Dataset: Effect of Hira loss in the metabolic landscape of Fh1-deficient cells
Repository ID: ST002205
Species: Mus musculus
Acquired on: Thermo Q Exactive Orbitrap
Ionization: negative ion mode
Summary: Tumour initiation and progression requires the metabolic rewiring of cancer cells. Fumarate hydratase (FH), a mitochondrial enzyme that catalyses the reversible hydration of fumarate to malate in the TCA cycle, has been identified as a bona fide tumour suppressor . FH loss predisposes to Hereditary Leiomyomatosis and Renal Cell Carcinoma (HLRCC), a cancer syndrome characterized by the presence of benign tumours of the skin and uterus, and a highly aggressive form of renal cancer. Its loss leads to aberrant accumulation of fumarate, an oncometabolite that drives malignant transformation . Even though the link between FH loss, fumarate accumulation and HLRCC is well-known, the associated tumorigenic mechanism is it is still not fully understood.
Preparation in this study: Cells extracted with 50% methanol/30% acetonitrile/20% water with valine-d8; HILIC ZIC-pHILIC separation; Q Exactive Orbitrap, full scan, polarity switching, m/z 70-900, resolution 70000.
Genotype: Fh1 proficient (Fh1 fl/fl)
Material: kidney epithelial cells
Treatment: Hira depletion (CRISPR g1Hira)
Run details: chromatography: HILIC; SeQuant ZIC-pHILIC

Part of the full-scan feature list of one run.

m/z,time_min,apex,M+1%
412.870,11.83,9.7e4,-
280.036,11.85,1.2e6,-
221.061,11.85,1.1e6,-
406.035,11.85,7.8e5,-
314.881,11.85,6.6e5,-
475.991,11.85,5.3e5,-
586.856,11.85,4.8e5,-
256.911,11.85,3.4e5,-
73.232,11.85,3.2e5,-
352.891,11.85,2.6e5,-
684.832,11.85,2.4e5,-
502.032,11.85,2.4e5,-
219.171,11.85,2.0e5,-
140.977,11.85,2.0e5,-
392.906,11.85,1.9e5,-
482.963,11.85,9.9e4,-
397.890,11.85,9.8e4,-
314.906,11.87,1.2e6,-
129.033,11.87,9.5e5,-
176.928,11.87,8.8e5,-
412.883,11.87,7.4e5,-
504.013,11.87,4.7e5,-
319.038,11.87,3.7e5,-
652.757,11.87,3.4e5,-
112.052,11.87,3.4e5,-
510.860,11.87,3.3e5,-
432.857,11.87,3.0e5,-
156.936,11.87,2.3e5,-
573.968,11.87,2.0e5,-
572.791,11.87,1.8e5,-
621.976,11.87,1.6e5,-
249.171,11.87,1.5e5,-
176.930,11.89,7.7e5,-
198.918,11.89,3.7e5,-
195.017,11.89,2.4e5,-
309.062,11.89,2.3e5,-
167.852,11.89,1.8e5,-
96.995,11.91,4.0e5,-
415.847,11.91,3.2e5,-
195.020,11.91,2.2e5,-
194.877,11.91,2.0e5,-
96.980,11.91,1.8e5,-
610.801,11.93,8.5e5,-
71.014,11.93,5.8e5,-
316.869,11.93,4.2e5,-
172.143,11.93,2.4e5,-
139.051,11.93,2.1e5,-
325.875,11.93,1.9e5,-
416.843,11.93,1.8e5,-
601.989,11.93,1.7e5,-
107.050,11.95,1.4e5,-
230.991,11.97,1.3e6,-
105.019,11.97,2.9e5,-
72.993,11.97,2.3e5,-
274.026,11.99,7.5e5,-
238.977,11.99,3.9e5,-
142.051,11.99,2.6e5,-
322.045,11.99,2.0e5,-
237.981,11.99,1.3e5,-
133.006,12.03,3.2e5,-
169.850,12.03,2.4e5,-
144.111,12.03,2.3e5,-
84.009,12.04,8.4e5,-
221.119,12.04,2.2e5,-
132.975,12.04,1.7e5,-
125.097,12.04,1.6e5,-
96.977,12.04,1.5e5,-
274.141,12.04,1.2e5,-
259.023,12.06,1.2e6,8
357.000,12.06,4.6e5,-
239.060,12.06,2.1e5,-
192.067,12.06,1.3e5,-
194.083,12.06,1.2e5,-
292.907,12.06,1.0e5,-
96.961,12.08,9.8e5,-
96.973,12.08,7.0e5,-
203.068,12.08,5.1e5,-
359.016,12.08,1.3e5,-
534.806,12.08,1.1e5,-
130.096,12.08,1.1e5,-
261.038,12.10,2.3e5,-
125.900,12.14,2.4e5,-
172.025,12.14,1.4e5,-
252.925,12.14,1.4e5,-
135.082,12.14,1.1e5,-
103.040,12.14,1.0e5,-
194.939,12.16,7.7e5,-
118.952,12.16,3.5e5,-
146.046,12.16,2.5e5,-
323.029,12.16,2.4e5,-
489.995,12.16,1.8e5,-
141.092,12.16,1.4e5,-
96.982,12.16,9.8e4,-
352.891,12.16,9.6e4,-
152.987,12.18,9.0e5,-
241.012,12.18,4.4e5,-
338.989,12.18,3.5e5,-
227.202,12.18,1.2e5,-
249.150,12.20,1.4e5,-
189.052,12.24,9.3e5,9
266.968,12.26,7.1e5,-
535.038,12.26,2.5e5,13
98.967,12.28,2.3e5,-
125.900,12.28,2.3e5,-
387.011,12.28,1.6e5,-
289.034,12.30,5.0e5,11
135.945,12.30,2.5e5,-
268.740,12.30,1.4e5,-
102.020,12.30,1.0e5,-
382.551,12.33,1.2e5,-
480.983,12.35,1.1e6,15
289.116,12.35,2.8e5,-
112.052,12.35,2.7e5,-
74.991,12.35,1.6e5,-
96.009,12.35,1.5e5,-
111.020,12.35,1.4e5,-
88.004,12.35,1.2e5,-
421.007,12.35,1.0e5,-
282.021,12.37,8.1e5,19
80.965,12.37,3.5e5,-
663.026,12.37,3.3e5,-
236.984,12.37,2.5e5,-
125.900,12.37,2.2e5,-
141.264,12.37,2.0e5,-
104.035,12.37,1.2e5,-
96.979,12.37,1.1e5,-
587.031,12.37,1.0e5,-
142.051,12.39,2.6e5,-
141.003,12.39,1.2e5,-
102.038,12.39,9.3e4,-
87.009,12.41,5.9e5,-
234.969,12.41,1.3e5,-
281.979,12.43,3.5e5,-
268.998,12.43,2.7e5,-
363.126,12.45,1.8e5,-
379.956,12.45,1.1e5,-
534.806,12.45,1.0e5,-
137.941,12.45,1.0e5,-
259.013,12.45,9.5e4,-
178.885,12.47,5.0e5,-
74.025,12.47,2.1e5,-
114.020,12.47,1.5e5,-
163.062,12.47,1.5e5,-
149.097,12.47,1.0e5,-
219.165,12.47,9.8e4,-
197.895,12.49,5.1e5,-
273.013,12.49,2.5e5,-
265.148,12.49,2.4e5,-
194.956,12.49,1.6e5,-
292.918,12.49,1.3e5,-
176.944,12.51,1.1e5,-
362.052,12.53,2.3e5,-
523.059,12.53,1.6e5,-
273.004,12.53,1.2e5,-
155.108,12.53,9.4e4,-
219.171,12.55,1.8e5,-
536.070,12.55,1.5e5,-
136.992,12.57,6.5e5,-
319.044,12.57,1.8e5,-
343.068,12.57,1.4e5,-
137.025,12.57,1.3e5,-
500.974,12.59,2.8e5,-
194.901,12.59,2.4e5,-
125.900,12.59,1.8e5,-
272.001,12.60,2.3e5,-
346.056,12.60,1.1e5,-
252.491,12.60,1.0e5,-
136.950,12.60,9.7e4,-
723.922,12.60,9.5e4,-
84.009,12.62,8.9e5,-
603.967,12.62,8.6e5,12
263.476,12.62,3.7e5,23
126.499,12.62,2.1e5,-
454.977,12.62,1.3e5,-
625.935,12.62,1.3e5,-
357.000,12.64,8.4e5,9
527.958,12.64,8.0e5,31
158.926,12.64,2.9e5,-
118.999,12.64,2.1e5,-
506.005,12.66,2.0e5,-
701.944,12.66,1.4e5,-
125.097,12.66,1.1e5,-
191.020,12.68,1.3e6,-
168.981,12.68,1.1e6,-
356.990,12.68,3.3e5,-
80.965,12.68,3.3e5,-
125.900,12.68,1.6e5,-
154.975,12.68,9.6e4,-
113.061,12.68,9.6e4,-
440.133,12.70,8.6e5,18
87.009,12.70,5.0e5,-
134.047,12.70,2.4e5,-
149.009,12.70,1.4e5,-
382.551,12.70,1.2e5,-
96.977,12.70,1.1e5,-
219.563,12.72,1.0e6,16
282.963,12.72,4.0e5,-
625.949,12.72,1.4e5,-
403.557,12.72,1.1e5,-
325.001,12.72,9.7e4,-
